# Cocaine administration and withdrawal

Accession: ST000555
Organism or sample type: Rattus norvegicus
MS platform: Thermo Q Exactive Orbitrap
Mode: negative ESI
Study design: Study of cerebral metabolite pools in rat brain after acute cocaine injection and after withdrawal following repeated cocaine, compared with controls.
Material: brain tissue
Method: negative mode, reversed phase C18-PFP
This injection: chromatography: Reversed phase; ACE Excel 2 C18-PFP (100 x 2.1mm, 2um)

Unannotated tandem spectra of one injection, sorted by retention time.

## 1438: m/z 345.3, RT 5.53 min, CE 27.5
[313.2,100],[314.2,16]

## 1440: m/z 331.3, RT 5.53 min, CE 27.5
[313.3,100],[314.3,22],[331.3,5]

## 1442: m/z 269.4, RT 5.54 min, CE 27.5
[269.1,100],[251.3,45],[225.3,9],[252.3,6],[209.3,5],[253.6,5],[236.5,4],[226.1,4],[185.2,4],[141.2,3],[171.2,3],[227.2,3],[238.4,2],[242.4,2],[241.0,2],[254.2,2],[266.3,2]

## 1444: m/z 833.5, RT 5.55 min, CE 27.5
[553.3,100],[391.3,53],[255.2,39],[699.6,29],[577.3,24],[554.3,19],[571.4,18],[741.6,17],[279.2,17],[241.1,15],[297.1,15],[742.6,13],[700.7,12],[415.3,9],[392.2,9],[256.3,7],[701.7,6],[409.2,5],[280.3,4],[578.4,4]

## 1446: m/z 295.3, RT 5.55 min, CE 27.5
[277.4,100],[278.3,80],[295.3,77],[251.3,33],[281.6,24],[188.9,20],[282.3,18],[237.1,17],[280.1,14],[253.2,12],[207.0,10],[238.1,8],[222.5,7],[276.4,6],[236.1,6],[266.2,6],[267.4,6],[165.2,6],[94.9,5],[196.2,5],[224.1,4],[268.1,4],[198.1,4],[291.3,4]

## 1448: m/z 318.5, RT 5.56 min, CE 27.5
[298.5,100],[299.4,26],[297.4,21],[285.3,9],[300.4,6],[261.1,4]

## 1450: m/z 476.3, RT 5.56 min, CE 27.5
[279.3,100],[280.2,4]

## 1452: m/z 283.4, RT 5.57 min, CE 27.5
[283.2,100],[265.3,79],[266.3,12],[264.1,6],[209.1,3]

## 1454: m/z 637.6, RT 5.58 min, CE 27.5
[318.6,100],[317.4,75],[505.4,59],[506.4,25],[606.9,10],[606.2,8],[604.6,7],[618.5,6],[379.4,6],[378.5,6],[580.7,6],[353.4,5],[418.4,5],[354.5,4]

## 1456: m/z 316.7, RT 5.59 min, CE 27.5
[297.3,100],[285.2,10],[298.1,5],[311.3,4]

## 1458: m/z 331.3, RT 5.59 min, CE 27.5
[313.3,100],[314.3,23],[331.3,4]

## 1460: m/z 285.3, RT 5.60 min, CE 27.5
[266.2,100],[285.4,13]

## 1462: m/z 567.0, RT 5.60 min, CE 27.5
[535.5,100],[312.6,72],[549.7,65],[295.2,42],[339.6,42],[313.6,37],[336.2,36],[549.0,35],[365.5,33],[337.3,33],[517.8,30],[547.3,30],[519.7,28],[534.8,27],[522.9,27],[550.7,25],[311.2,25],[247.5,24],[533.7,24],[538.4,24],[310.3,19],[343.6,18],[380.1,17],[293.4,16],[523.9,14],[475.5,14],[283.3,14],[207.0,13],[338.9,12],[325.2,12],[512.3,11],[367.4,8],[226.1,8],[208.2,8],[200.4,8],[459.7,8]

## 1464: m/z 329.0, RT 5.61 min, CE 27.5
[283.3,100],[311.3,64],[310.2,9],[313.2,7],[285.2,5],[312.3,4]

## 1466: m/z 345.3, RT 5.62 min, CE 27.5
[313.4,100],[314.3,14]

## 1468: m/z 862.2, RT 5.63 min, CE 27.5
[714.6,100],[740.6,20],[800.7,17],[799.8,11],[739.5,9],[801.7,5],[811.6,4],[741.5,4]

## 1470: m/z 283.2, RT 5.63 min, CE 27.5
[283.4,100],[265.4,91],[266.3,25],[253.2,11],[174.1,8],[251.6,7],[264.3,5],[199.3,5],[168.9,5]

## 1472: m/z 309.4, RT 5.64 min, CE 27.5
[291.2,100],[309.3,38],[292.5,12],[235.3,11],[289.3,10],[169.2,8],[209.5,8],[265.2,8],[211.0,6],[183.1,5],[262.5,5]

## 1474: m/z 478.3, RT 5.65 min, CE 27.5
[281.3,100]

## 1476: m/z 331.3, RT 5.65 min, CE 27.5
[313.3,100],[314.3,24],[331.3,5]

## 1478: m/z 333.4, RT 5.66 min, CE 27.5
[314.3,100],[315.2,17]

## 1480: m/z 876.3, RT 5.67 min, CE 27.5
[728.7,100],[742.7,46],[714.6,27],[743.6,24],[754.7,15],[741.8,13],[744.7,8],[813.7,5]

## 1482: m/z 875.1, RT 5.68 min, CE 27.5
[741.7,100],[742.7,66],[743.7,21]

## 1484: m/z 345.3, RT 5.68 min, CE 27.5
[313.3,100],[314.4,19],[331.3,5]

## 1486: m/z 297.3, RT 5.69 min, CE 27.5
[279.3,100],[183.0,45],[282.1,40],[297.3,40],[281.2,40],[253.4,33],[184.0,25],[280.3,25],[294.3,22],[226.6,13],[225.7,12],[196.9,10],[265.1,10],[278.4,9],[170.0,8],[235.2,8],[255.2,8],[239.4,7],[213.2,7],[157.2,7],[228.9,7],[237.0,7],[251.3,6],[254.3,6],[269.4,6],[242.9,6],[295.0,6],[189.1,6],[264.1,5],[263.1,5],[202.2,5],[167.1,5],[141.0,5],[252.6,5],[99.0,5],[268.5,5]

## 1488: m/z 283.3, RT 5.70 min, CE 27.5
[265.2,100],[283.4,98],[253.3,30],[266.2,22],[226.2,20],[174.1,20],[199.0,17],[264.3,14],[239.5,10],[225.1,9],[185.1,8],[211.0,8],[240.2,8],[187.0,8],[135.0,7],[155.3,7],[201.2,7],[159.1,7],[163.1,6],[209.2,6],[177.3,6],[197.1,6],[150.0,5],[203.1,5],[189.0,5],[121.2,5],[252.3,5],[223.0,5],[238.8,5],[267.5,5],[119.3,4],[255.4,4],[161.0,4],[268.2,4]

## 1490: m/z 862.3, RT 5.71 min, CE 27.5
[714.6,100],[580.3,16],[579.4,15],[741.6,13],[800.7,13],[281.2,11],[418.4,11],[740.6,11],[282.3,8],[417.3,8],[799.7,7],[715.6,7],[578.4,6],[739.6,5],[598.3,5],[581.4,4]

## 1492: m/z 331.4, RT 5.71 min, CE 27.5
[313.3,100],[314.3,20],[331.2,4]

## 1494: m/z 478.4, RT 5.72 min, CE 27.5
[281.2,100],[282.3,13]

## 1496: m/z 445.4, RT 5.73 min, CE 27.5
[313.2,100],[415.4,31],[314.3,23],[427.4,13],[416.4,12],[191.1,10],[428.3,5],[295.2,5]

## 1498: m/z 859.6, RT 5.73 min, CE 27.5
[579.3,100],[417.2,61],[281.3,55],[577.3,23],[597.4,21],[279.2,19],[580.4,18],[296.9,10],[282.2,9],[418.2,9],[799.8,9],[415.3,7],[241.1,6],[799.2,5],[280.6,5],[595.4,4]

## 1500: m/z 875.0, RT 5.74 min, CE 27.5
[741.7,100],[742.7,57],[743.7,23]

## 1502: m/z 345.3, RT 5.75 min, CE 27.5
[313.3,100],[314.2,20],[331.3,5]

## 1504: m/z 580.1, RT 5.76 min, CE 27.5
[433.3,100],[459.3,6],[518.3,5]

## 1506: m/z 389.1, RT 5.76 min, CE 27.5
[297.2,100],[315.2,82]

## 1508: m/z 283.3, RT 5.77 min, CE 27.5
[265.2,100],[174.1,61],[199.2,25],[266.2,21],[187.0,18],[135.0,16],[263.2,13],[82.9,12],[159.1,12],[189.1,11],[109.0,10],[255.2,9],[161.0,8],[173.2,8],[185.2,6],[214.1,5],[182.9,5],[200.2,5],[163.2,5],[137.1,4],[149.2,4]

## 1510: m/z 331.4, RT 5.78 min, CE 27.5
[313.3,100],[314.3,16]

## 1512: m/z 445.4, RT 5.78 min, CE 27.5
[313.3,100],[415.3,34],[314.2,22],[427.4,12],[191.0,12],[416.3,12],[428.5,5],[295.2,4]

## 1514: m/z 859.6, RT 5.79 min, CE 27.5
[579.3,100],[281.2,74],[417.2,67],[597.3,25],[580.4,25],[577.3,23],[279.3,18],[418.3,15],[799.7,14],[578.5,14],[297.1,12],[282.4,12],[415.2,10],[241.0,7],[435.2,5],[598.5,5]

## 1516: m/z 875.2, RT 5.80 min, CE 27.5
[741.7,100],[742.7,51],[743.7,23]
